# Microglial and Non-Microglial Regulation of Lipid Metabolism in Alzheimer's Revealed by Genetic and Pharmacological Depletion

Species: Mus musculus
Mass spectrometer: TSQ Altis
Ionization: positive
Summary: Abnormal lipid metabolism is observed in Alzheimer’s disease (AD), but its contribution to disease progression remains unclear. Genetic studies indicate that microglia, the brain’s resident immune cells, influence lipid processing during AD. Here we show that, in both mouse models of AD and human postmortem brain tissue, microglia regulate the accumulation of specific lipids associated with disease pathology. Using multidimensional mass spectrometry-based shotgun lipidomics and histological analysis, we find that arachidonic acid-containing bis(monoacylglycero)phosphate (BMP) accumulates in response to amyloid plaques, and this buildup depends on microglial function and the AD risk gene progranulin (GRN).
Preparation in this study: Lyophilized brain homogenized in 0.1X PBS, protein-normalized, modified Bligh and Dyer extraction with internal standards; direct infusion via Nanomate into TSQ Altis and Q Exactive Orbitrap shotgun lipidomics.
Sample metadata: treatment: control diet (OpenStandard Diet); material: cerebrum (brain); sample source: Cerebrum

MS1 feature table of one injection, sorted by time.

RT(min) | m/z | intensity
9.24 | 641.3 | 2.3e5
9.24 | 633.0 | 2.3e5
9.24 | 488.3 | 2.2e5
9.24 | 455.1 | 2.2e5
9.24 | 468.3 | 2.1e5
9.24 | 472.2 | 2.0e5
9.24 | 522.3 | 1.9e5
9.26 | 398.2 | 2.6e5
9.26 | 935.4 | 2.4e5
9.26 | 940.1 | 2.4e5
9.26 | 650.6 | 2.4e5
9.26 | 483.2 | 2.4e5
9.26 | 404.2 | 2.4e5
9.26 | 917.1 | 2.1e5
9.28 | 703.5 | 2.7e5
9.28 | 954.8 | 2.7e5
9.28 | 606.4 | 2.1e5
9.28 | 578.3 | 2.0e5
9.28 | 454.2 | 1.8e5
9.31 | 594.4 | 2.6e5
9.31 | 544.2 | 2.1e5
9.31 | 557.0 | 2.0e5
9.31 | 592.3 | 1.7e5
9.33 | 969.1 | 2.5e5
9.33 | 657.9 | 2.3e5
9.33 | 607.4 | 2.2e5
9.33 | 920.1 | 2.1e5
9.33 | 591.0 | 1.7e5
9.35 | 663.5 | 2.7e5
9.35 | 973.6 | 2.5e5
9.35 | 944.7 | 2.5e5
9.35 | 577.3 | 2.2e5
9.35 | 586.5 | 1.8e5
9.37 | 559.4 | 2.5e5
9.37 | 588.4 | 2.1e5
9.39 | 908.2 | 2.6e5
9.39 | 400.2 | 2.6e5
9.39 | 958.8 | 2.5e5
9.39 | 955.6 | 2.4e5
9.39 | 950.3 | 2.3e5
9.39 | 934.9 | 2.2e5
9.39 | 961.3 | 2.1e5
9.41 | 515.2 | 2.7e5
9.41 | 962.5 | 2.7e5
9.41 | 975.7 | 2.6e5
9.41 | 919.6 | 2.5e5
9.41 | 427.2 | 2.5e5
9.41 | 905.2 | 2.4e5
9.41 | 957.8 | 2.3e5
9.41 | 993.3 | 2.3e5
9.41 | 576.4 | 2.2e5
9.41 | 999.4 | 2.1e5
9.41 | 473.1 | 2.1e5
9.41 | 658.5 | 2.1e5
9.41 | 396.2 | 1.8e5
9.41 | 520.3 | 1.7e5
9.44 | 449.2 | 2.7e5
9.44 | 966.7 | 2.6e5
9.44 | 640.5 | 2.2e5
9.44 | 664.5 | 2.1e5
9.44 | 564.4 | 1.9e5
9.46 | 543.2 | 2.7e5
9.46 | 928.9 | 2.5e5
9.46 | 628.5 | 2.4e5
9.46 | 991.2 | 2.4e5
9.46 | 638.8 | 2.3e5
9.46 | 990.1 | 2.0e5
9.46 | 434.3 | 1.7e5
9.48 | 912.1 | 2.7e5
9.48 | 958.5 | 2.6e5
9.48 | 602.5 | 2.5e5
9.48 | 987.9 | 2.4e5
9.48 | 954.1 | 2.4e5
9.48 | 597.0 | 2.3e5
9.48 | 568.3 | 2.0e5
9.48 | 454.3 | 2.0e5
9.48 | 495.1 | 1.9e5
9.50 | 930.0 | 2.5e5
9.50 | 976.7 | 2.5e5
9.50 | 626.4 | 1.8e5
9.52 | 539.3 | 2.7e5
9.52 | 634.5 | 2.4e5
9.52 | 954.6 | 2.2e5
9.52 | 448.3 | 1.8e5
9.54 | 949.6 | 2.6e5
9.54 | 962.0 | 2.1e5
9.54 | 424.3 | 2.0e5
9.54 | 458.2 | 1.8e5
9.57 | 625.4 | 2.6e5
9.57 | 665.6 | 2.5e5
9.57 | 672.1 | 2.2e5
9.57 | 997.7 | 2.2e5
9.57 | 966.2 | 2.1e5
9.57 | 524.0 | 2.0e5
9.57 | 642.6 | 1.7e5
9.59 | 563.1 | 2.7e5
9.59 | 426.3 | 2.6e5
9.59 | 977.5 | 2.6e5
9.59 | 909.2 | 2.4e5
9.59 | 934.4 | 2.4e5
